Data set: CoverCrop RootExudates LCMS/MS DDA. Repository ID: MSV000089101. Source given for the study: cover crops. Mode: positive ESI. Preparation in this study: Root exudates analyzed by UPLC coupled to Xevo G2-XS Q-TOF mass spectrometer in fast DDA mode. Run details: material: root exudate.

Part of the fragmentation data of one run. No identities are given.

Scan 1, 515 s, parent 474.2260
MZ = 463.1457 456.1674 419.2296 414.2454 393.1991 393.1138 392.1496 387.2089 373.1920 368.2684 363.6959 357.2578 351.1684 351.1344 349.1716 331.1773 328.9993 309.1731 306.1606 247.0949 239.1529 225.1159 217.1232 206.0824 193.1672 189.0541 141.0405 130.0497
Intensity = 2474 2577 2371 2783 3710 2165 2577 2474 3093 2371 2886 3813 5668 5051 2577 2474 2990 9999 2165 2680 7626 2886 2371 2165 2680 4845 2474 2990

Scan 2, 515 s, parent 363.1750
MZ = 347.2177 343.2490 333.2528 323.2260 323.2129 323.1749 322.2130 308.8275 305.1313 300.2101 286.2146 282.2247 281.1414 277.1879 276.9103 264.1599 263.1827 261.1198 251.1089 245.1507 244.1425 243.1449 242.0792 222.1794 221.0885 220.1451 197.1248 187.1107 186.0983 123.1154 119.0865 97.1097 97.0464 95.0866 95.0060 93.0686
Intensity = 153 128 415 1003 1686 9999 146 128 250 232 250 195 128 122 165 342 140 189 153 146 330 366 122 146 165 330 128 122 159 244 122 171 256 195 165 146

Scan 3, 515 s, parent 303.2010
MZ = 303.1994 285.2184 254.1223 245.1954 201.1676 189.1321 175.1473 174.1356 161.1306 159.1169 159.0774 149.1338 147.1151 145.1023 143.0808 139.1126 139.0786 135.1212 135.0483 133.1048 131.0848 125.0576 123.1245 123.1147 121.1023 119.0869 119.0809 117.0735 109.1029 109.0965 107.0874 105.0776 93.0708 91.0606 81.0736 81.0683
Intensity = 1459 2219 1576 2164 2612 1294 1247 1294 1082 2988 1435 2527 1647 4162 1082 1317 1694 2446 1365 2258 1828 1129 2043 1745 4069 1216 2252 1576 2580 1428 9999 3305 2164 2329 1505 2134

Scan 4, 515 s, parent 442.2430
MZ = 401.1893 401.1656 401.1425 371.2487 360.2054 360.1864 355.2068 355.1588 340.3171 337.2235 337.1934 333.2138 331.2010 323.1632 322.3202 307.2659 300.2201 293.1287 291.1634 276.2404 273.1808 273.1475 266.1594 259.2114 254.1115 196.0943 194.1464 182.0634 180.1071 172.1345 149.1326 149.0240 148.0810 135.0852 127.0853 127.0783
Intensity = 4935 9999 6643 3975 3228 5839 3726 7205 3477 4223 2857 3726 4346 4223 2733 3354 3354 4472 3726 6457 3477 5341 5588 4844 5090 2733 3477 3849 3477 3105 4718 4098 2857 4844 5800 6600

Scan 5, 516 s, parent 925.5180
MZ = 925.5170 908.5085 903.1561 897.5583 895.4294 883.9800 845.0921 843.9696 823.9123 820.1216 810.3676 783.1540 778.2115 766.8956 755.0470 737.3120 736.3525 674.8621 650.3506 611.0031 610.1542 609.3183 546.2090 529.1580 516.9982 474.2751 339.2584 339.1901 339.1537 322.1908
Intensity = 9999 367 619 445 387 561 464 367 425 425 715 367 387 503 425 445 483 348 367 483 425 387 792 387 425 425 387 348 445 348

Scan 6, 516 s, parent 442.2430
MZ = 420.0984 410.3410 406.3055 402.2361 402.1457 401.2324 364.7589 362.1676 361.1700 359.1198 355.1714 355.1565 343.1872 343.1339 342.2760 341.1593 321.1340 320.0947 318.1404 314.0970 291.0567 273.1976 263.1072 262.1346 245.1507 245.1127 244.1010 226.1761 222.1120 179.1259 177.0611 157.1011 149.0168 135.1149 135.0028 105.0317
Intensity = 2706 2205 4910 2406 4010 5513 2106 2706 3810 3007 4010 5212 2606 9999 3409 4110 2406 3107 2606 2506 2205 2005 4010 2606 2706 2005 2808 2506 2506 3509 2005 2106 2406 2205 2706 2205

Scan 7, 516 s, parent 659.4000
MZ = 643.2634 642.3548 630.3524 624.3176 613.3179 573.8992 558.3483 552.2745 540.8327 465.2885 419.1672 407.1383 406.1991 385.1471 378.2782 351.1426 346.6828 344.2242 344.1319 343.2252 343.1553 343.1337 340.1967 339.2087 339.1943 324.2412 315.1299 307.1068 299.2325 289.1948 266.1015 246.1540 208.0737 175.1456 124.0792 103.0772
Intensity = 534 1393 488 488 1045 696 720 488 580 488 882 580 743 534 557 580 511 2364 1138 9999 536 6786 464 1068 1022 534 720 720 488 534 488 1138 488 557 464 580

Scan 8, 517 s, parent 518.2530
MZ = 351.1463 310.3117 273.0856 238.0207
Intensity = 6072 9999 6250 8574

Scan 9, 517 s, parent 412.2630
MZ = 412.2571 406.2272 398.2580 384.7606 373.2178 372.2607 372.2065 371.1401 369.2574 353.2730 335.2025 331.2064 324.2310 311.2051 297.0382 294.2160 293.2019 284.2665 284.2512 238.0577 225.1174 210.1484 203.1188 187.1743 181.1260 173.0753 161.9667 161.0595 149.1305 149.0310 149.0192 129.0686 128.0704 119.0912 111.0502 101.0561
Intensity = 3215 2856 4047 2619 7143 4880 4643 3215 4047 6786 3095 6664 3571 3571 4404 4760 3808 9999 2500 2856 2739 7143 3571 4284 3928 2619 3095 3095 5117 4880 2856 2739 5712 5595 6904 3571

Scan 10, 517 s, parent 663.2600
MZ = 658.0182 652.5926 646.4172 645.2420 642.8818 632.2991 623.4042 623.0046 611.3222 607.3023 605.2318 604.1725 598.2930 581.3050 579.0662 566.3747 546.2010 519.3940 518.2759 510.9961 500.6548 499.2240 496.7643 442.2485 347.2179 344.2252 344.1423 343.1378 343.1254 323.1666 313.1801 265.0777 225.1066 216.1685 149.0625 89.0589
Intensity = 569 543 724 672 1060 1551 543 595 672 672 931 621 646 517 621 853 595 543 595 853 517 646 595 776 931 517 1913 7302 9999 1008 543 517 621 543 724 621

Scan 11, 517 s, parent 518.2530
MZ = 476.2142 436.1916 318.1165 277.1016 121.0646
Intensity = 7275 7122 9244 7122 9999

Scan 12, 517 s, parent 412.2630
MZ = 385.1852 385.1663 377.2449 374.1950 371.2164 355.0847 331.0796 329.2370 327.2050 327.0500 325.0883 301.1096 297.0459 289.1374 284.2718 267.2570 266.2590 262.9461 239.1371 210.1531 189.0156 185.1556 184.1708 173.0356 166.1626 163.0732 149.1285 144.0777 138.1337 131.0581 129.0502 111.0410 107.0741 100.1158 97.1054 85.0664
Intensity = 3154 6420 4282 3266 5859 2817 3942 2929 2817 2705 5634 3154 5410 2705 3493 2705 9999 2817 3718 7099 2590 8222 2903 2929 2365 2590 2479 2705 9013 3042 3942 2365 2365 4267 4170 3718

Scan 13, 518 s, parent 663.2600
MZ = 663.2646 627.3752 622.2557 610.0340 608.2676 596.4024 581.3474 540.9434 536.1424 535.2865 510.5258 483.2613 478.9539 443.1445 432.7245 378.7782 376.1507 375.2040 357.0952 346.1258 346.0603 344.3134 343.1452 343.1302 333.2064 329.2050 323.1682 310.1956 243.2368 238.2212 109.0984
Intensity = 8090 1066 389 474 406 389 694 406 355 677 372 423 829 626 541 474 541 338 406 406 338 778 1993 9999 525 643 389 643 389 440 406

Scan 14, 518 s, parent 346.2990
MZ = 328.3207 319.0768 311.2061 305.1519 302.1963 299.3055 298.3378 298.3092 265.1123 264.2653 248.1165 247.1030 235.1272 229.1577 229.1417 223.9788 222.9773 213.1288 205.0616 197.1325 181.0789 180.0647 166.1273 146.0636 136.9312 133.0969 129.0951 123.0705 118.0868 111.0575 93.0771 89.0782 88.0827 88.0756 65.0402 56.0518
Intensity = 547 590 481 1071 459 1334 459 9999 503 1268 459 481 459 525 481 459 1006 612 525 503 875 459 787 437 459 481 568 525 897 503 437 459 743 853 787 765

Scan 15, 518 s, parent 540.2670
MZ = 522.3867 494.2242 459.2470 442.2981 441.2574 410.2342 409.1848 345.6839 280.1904 279.1625 261.1103 191.0867 101.0647 84.0915
Intensity = 5956 6382 6382 8932 9999 8507 6167 7444 7019 9999 7655 6167 8296 8296

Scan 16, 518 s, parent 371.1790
MZ = 371.1817 354.1832 339.1874 331.1950 329.2147 301.1277 289.8789 279.1603 272.1263 259.1469 254.1857 252.1740 251.1630 249.1290 245.0189 233.1598 220.1376 219.1354 201.0579 192.1363 191.1429 177.1289 176.0681 173.1393 173.0963 163.1512 162.0544 161.0778 158.1029 147.1247 135.1190 131.0807 125.0552 121.1031 119.0891 79.0581
Intensity = 1301 740 769 4379 887 976 710 2722 680 769 947 726 9999 1538 710 1036 1213 2573 828 1084 8813 1243 799 1383 887 740 740 976 680 858 4379 710 651 1301 917 651

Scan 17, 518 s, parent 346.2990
MZ = 329.1664 310.3093 306.2131 306.1772 305.2716 305.1780 299.3335 299.3115 298.3221 298.3106 291.2561 288.6929 285.1009 277.1129 265.2627 264.1927 263.1554 240.1647 237.1456 229.1587 223.1080 222.9811 222.9728 182.1786 175.1606 136.1221 123.0827 122.0796 121.0306 120.0473 118.0827 112.0976 107.0459 95.0898 88.0769 58.0671
Intensity = 938 1279 1023 739 1222 1961 2531 2253 8022 9999 995 967 1052 796 1023 825 1365 710 710 1222 938 759 2268 881 710 881 909 1080 825 853 1251 739 768 710 3894 825

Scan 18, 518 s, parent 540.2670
MZ = 507.2975 351.1931 266.1408 197.2039
Intensity = 6947 6779 9151 9999

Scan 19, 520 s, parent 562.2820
MZ = 545.2394 462.9152 434.2895 424.1631
Intensity = 8830 9999 9999 8332

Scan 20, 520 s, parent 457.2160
MZ = 457.2225 382.3272 375.1785 345.1265 337.2053 331.1186 306.1747 305.1760 301.1436 287.1586 277.1874 277.1751 274.1541 273.1542 273.1415 273.1330 264.1986 264.1411 255.1431 245.1572 245.1471 227.1483 220.0019 217.1585 212.0968 207.0661 200.1503 199.1615 189.1351 180.9749 171.1119 139.0406 137.0585 124.0906 107.9737 94.0681
Intensity = 890 745 911 973 1656 1035 518 9999 911 870 3039 3235 662 1855 2981 948 849 518 745 1283 2009 518 1387 1180 600 497 497 497 518 580 497 704 497 766 994 497

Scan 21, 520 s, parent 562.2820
MZ = 184.0789 105.0704
Intensity = 8472 9999

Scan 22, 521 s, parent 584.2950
MZ = 569.3793 503.1637 481.7265 442.2504 425.3101 400.3121 347.2809 343.1330 315.6889 112.1193
Intensity = 4592 5053 5971 9184 4592 6432 5053 9999 8419 6739

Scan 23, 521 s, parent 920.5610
MZ = 920.5593 904.5480 903.5267 877.1990 838.1346 799.4858 771.9399 710.4106 703.3748 702.3215 577.3199 531.3453 529.2358 445.9543 445.2512 440.2716 426.2115 348.1380 343.2168 313.1916 309.1990 269.1651 269.1522 222.1398 220.1379 219.2803 219.1318 177.1160 177.1082 175.0957 133.0978 133.0855 119.0513 118.0875 113.0596 89.0589
Intensity = 9999 413 1920 368 402 446 647 346 290 323 312 334 334 334 312 402 279 357 312 870 792 769 1472 357 513 346 346 764 797 457 446 1272 379 279 368 435

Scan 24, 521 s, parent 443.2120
MZ = 426.1612 412.2590 403.1967 399.2700 398.8151 385.1730 374.2418 362.8391 362.1588 361.8182 361.2880 345.1336 344.1492 339.1685 321.1609 321.1476 321.1325 320.9041 317.1388 317.1266 317.0981 315.2340 315.1249 315.1123 269.1519 206.1261 192.9477 189.0181 179.0667 176.1082 169.1217 167.1104 167.1023 152.1430 131.0845 97.0440
Intensity = 935 707 548 616 525 1118 982 845 9999 548 571 1278 1050 639 690 3571 5014 571 3512 935 639 616 3806 1012 685 502 571 5317 935 753 2329 2407 3367 753 593 639

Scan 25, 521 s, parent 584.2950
MZ = 562.6274 469.2841 430.0638 363.1977 359.1171
Intensity = 8844 9999 8461 8653 8653

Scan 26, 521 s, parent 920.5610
MZ = 907.3593 904.5433 903.5535 903.5220 903.4972 879.4106 878.1694 864.3081 848.4842 742.2427 722.0142 721.8564 669.8259 640.3676 562.3106 534.3244 503.2897 487.2989 485.2993 456.2992 453.9364 445.2675 397.2399 313.1868 309.1809 270.1732 269.1518 269.1409 265.1715 253.1364 233.1762 225.1289 223.1545 221.1357 133.0840 87.0480
Intensity = 7086 7211 2061 9999 4390 1867 1481 1867 1546 1481 1675 1417 1675 1739 1417 1417 1997 1481 1417 1546 1610 1933 2511 1610 1417 1675 3968 1481 1546 1546 1803 1933 1417 3477 5860 3671

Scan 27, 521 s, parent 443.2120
MZ = 402.2561 380.1823 362.2117 362.1821 362.1649 362.1347 361.2286 360.8356 345.1693 339.1551 337.2041 321.1367 318.1534 318.1398 317.1358 315.1288 288.1288 277.1888 223.1388 199.1455 189.0220 183.1179 173.1363 171.1195 171.0667 169.1203 167.1063 161.1299 160.0555 158.0725 157.0947 143.0525 135.1153 133.1083 123.1057 109.0993
Intensity = 1723 932 734 1397 9647 706 762 678 621 1355 1158 9999 678 2380 6497 4405 678 1073 678 762 2241 819 762 762 847 1456 4717 649 734 876 1355 1017 762 847 734 932

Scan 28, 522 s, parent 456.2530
MZ = 432.3381 375.1609 368.7728 356.1590 337.2021 333.1654 315.1609 305.1863 305.1700 301.2205 295.1714 287.1752 287.1628 277.1822 277.1740 274.9248 273.1721 273.1593 273.1461 271.3086 263.1240 259.1678 258.0814 245.1684 245.1582 245.1475 243.1462 229.1870 227.1438 217.1594 206.1285 203.1398 171.1238 163.1034 163.0782 151.1473
Intensity = 1406 1326 822 716 2917 981 1565 3023 8962 1379 1220 955 742 4129 1829 875 3935 9999 4645 1061 689 1113 769 981 3721 1506 689 1008 1061 2200 1140 689 795 902 716 742

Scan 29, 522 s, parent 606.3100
MZ = 599.2003 597.8080 589.3378 569.6595 565.7968 563.2631 562.7309 560.1804 538.0715 525.0038 508.0285 507.7023 485.7564 483.9833 466.1301 465.1315 464.3340 459.2395 457.2567 446.1815 443.1591 436.2635 433.1987 410.3716 369.0312 348.9489 338.0445 312.2345 276.9778 262.1989 248.1305 244.1554 226.9516 180.0625 147.1010 138.0540
Intensity = 5968 3283 9999 4477 3432 3581 5373 7310 3581 2984 3581 4328 4923 3133 3432 2984 2984 2984 2984 4180 5819 3432 3880 3581 4328 4180 8359 3133 4477 4328 3432 3730 3432 3581 7162 3133

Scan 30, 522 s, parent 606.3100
MZ = 540.9501 371.1553 175.1180
Intensity = 9999 8823 8529

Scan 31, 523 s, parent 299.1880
MZ = 264.1704 259.1668 256.0844 253.1446 240.0309 217.1451 198.1388 198.0835 193.1014 188.1164 187.2310 187.2215 186.2223 186.2105 185.1406 172.1083 171.0777 167.0727 160.1252 159.1929 159.1142 158.1922 157.1063 156.1752 155.0843 149.0629 146.0594 137.1260 135.1155 131.0708 123.1125 113.0593 104.0500 100.0767 83.0819 67.0557
Intensity = 1084 964 1285 924 1205 1340 2248 843 964 843 3498 2649 4257 1245 2048 924 2007 883 1044 9999 1124 3494 1405 1606 964 964 1285 843 1004 964 843 883 843 3534 964 924

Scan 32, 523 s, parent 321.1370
MZ = 294.1980 281.1667 265.1514 255.9077 240.0962 240.0635 239.1034 239.0849 235.0483 234.1087 213.1575 201.8872 201.0128 198.8598 194.1221 193.1209 192.1847 176.1112 175.1459 170.0972 170.0563 165.1147 161.1275 157.0090 149.0673 147.0836 145.1105 137.0679 136.1184 133.0838 122.0953 120.0773 120.0422 118.0865 107.0839 105.0077
Intensity = 2264 588 1500 1235 1323 647 1529 6059 823 588 588 618 588 735 1206 794 618 559 559 588 882 618 1059 9999 706 735 706 647 618 912 559 618 647 559 676 1059

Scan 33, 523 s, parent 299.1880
MZ = 284.1993 282.2831 282.1561 272.2150 271.1752 265.0169 258.2303 258.1853 253.1993 251.1634 233.1420 232.1635 225.1639 216.9980 211.1503 187.2315 186.2272 186.2162 177.0761 159.1932 159.1130 158.1949 152.9794 151.1189 149.1335 143.0907 135.1199 126.1039 101.0609 95.0931 93.0709 91.0531 81.0344 67.0595 67.0509 57.0648
Intensity = 1774 1898 1697 1851 2082 3084 1697 3395 6249 1928 6555 1620 3084 2159 1774 9301 7012 4190 2622 6326 1774 9999 1774 1697 1697 2545 1774 1928 2005 2237 2082 1928 1697 2622 1697 1697

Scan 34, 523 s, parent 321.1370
MZ = 304.1762 303.2190 293.1599 265.1265 263.1829 263.1506 262.0954 252.1553 239.0875 236.1813 231.2084 210.2304 208.1022 207.1118 195.0397 188.0836 180.1773 179.1242 169.0396 165.1211 164.1224 161.1327 157.0197 155.0858 151.0349 147.1243 142.0601 138.1289 138.0849 113.0250 110.0710 95.0874 94.0682 93.0664 91.0555 81.0629
Intensity = 947 1388 947 1041 757 820 1136 820 9999 1072 1136 1388 631 1609 694 631 631 631 851 915 662 788 3691 820 694 694 694 631 631 961 3344 851 631 694 662 631

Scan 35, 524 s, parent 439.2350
MZ = 439.2288 430.0789 421.3095 402.3367 399.2264 376.3309 372.2076 368.2474 365.1600 361.1586 357.2491 357.1506 355.1404 349.2311 334.2393 332.2014 317.1474 316.1556 316.1359 295.0978 288.1630 285.1797 278.2431 275.7244 275.0647 273.1380 268.9741 201.0567 189.0522 173.1085 171.1313 162.1172 155.0668 147.1151 121.0290 120.0220
Intensity = 9999 586 550 355 479 373 355 745 355 479 390 639 373 1756 355 373 727 444 497 408 355 355 479 390 479 355 373 603 461 373 657 373 798 373 1029 337

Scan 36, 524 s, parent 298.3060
MZ = 282.2792 263.2079 258.1858 257.2311 253.2047 235.1920 226.1684 210.0738 204.0896 201.1205 186.2225 186.0487 185.1963 183.1800 183.0795 178.0331 171.0383 159.0096 158.1880 158.1184 149.1328 143.0926 142.0765 139.1199 135.0818 134.0928 133.9825 133.0994 130.9802 123.1142 119.0895 117.0762 112.1229 100.1122 95.0893 67.0584
Intensity = 1099 1833 2565 1099 1465 1099 1833 1518 1465 1099 9999 1047 1099 1152 1152 1571 2671 1361 9475 1204 1152 1256 1047 1152 2355 1152 1204 1256 1465 1256 1414 1465 4765 1204 1727 1727

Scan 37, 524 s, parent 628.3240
MZ = 593.2555 588.2739 588.0089 587.2335 577.5205 566.9773 566.3400 546.0527 470.2790 466.3011 458.8199 400.2484 390.7133 350.1133 320.0410 217.1222 205.1461 167.1126 131.0693
Intensity = 9777 6888 8444 5333 9999 6444 8666 5999 9110 7777 5333 7110 5555 7333 7555 7555 9332 5999 9555

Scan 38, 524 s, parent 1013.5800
MZ = 1013.5681 1005.9612 1002.8541 996.5460 989.5168 982.8138 974.5562 971.7132 962.9570 960.1042 954.1081 951.4320 933.6467 888.2875 877.0969 866.8604 855.3544 850.3526 826.3409 783.0582 706.3323 706.2229 698.2420 694.2254 683.2808 659.3541 624.3278 523.6453 466.9970 462.7286 413.1274 353.1472 261.1215 146.9869
Intensity = 9999 68 89 53 95 59 98 62 77 92 53 83 59 62 68 59 53 65 59 53 59 71 53 80 249 53 86 110 65 71 65 53 59 56

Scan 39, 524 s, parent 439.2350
MZ = 439.2348 422.3311 422.2308 399.1719 398.2580 387.1464 380.2161 370.2750 356.2645 354.1480 353.1565 352.1730 349.2325 347.1704 333.2008 331.1327 317.1348 288.2465 283.2053 283.1208 275.1684 269.1972 262.2604 257.2161 257.1172 244.8192 220.1363 201.1277 196.1309 167.9970 124.9883 123.0954 120.0960 117.0535 113.9648 110.0412
Intensity = 9999 1379 3298 1260 1618 1260 1379 1979 1260 1559 1439 1499 1919 1499 1739 1199 1319 1199 1680 1379 1979 1439 2339 1439 1559 1319 1199 1199 2339 4196 1499 1439 1199 1260 1260 1680

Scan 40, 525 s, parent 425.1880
MZ = 425.1863 391.2298 379.2417 366.2062 363.1936 357.2680 349.7672 343.2691 343.1917 343.1326 326.1386 325.1602 323.0570 311.1452 290.0722 289.1459 261.1934 251.2048 249.1515 243.2086 236.1534 211.0915 210.1398 210.0907 210.0822 185.0976 165.0918 135.1160 123.0423 119.0883 111.0414 110.0417 110.0355 110.0295 95.0871 93.0696
Intensity = 1837 1077 1589 974 1180 1025 1435 2770 3539 7385 1385 1180 1180 1999 1025 3487 1538 1077 1025 1025 1538 1435 923 4946 9999 1948 1385 1025 2565 1334 1231 1282 2000 5067 1077 974
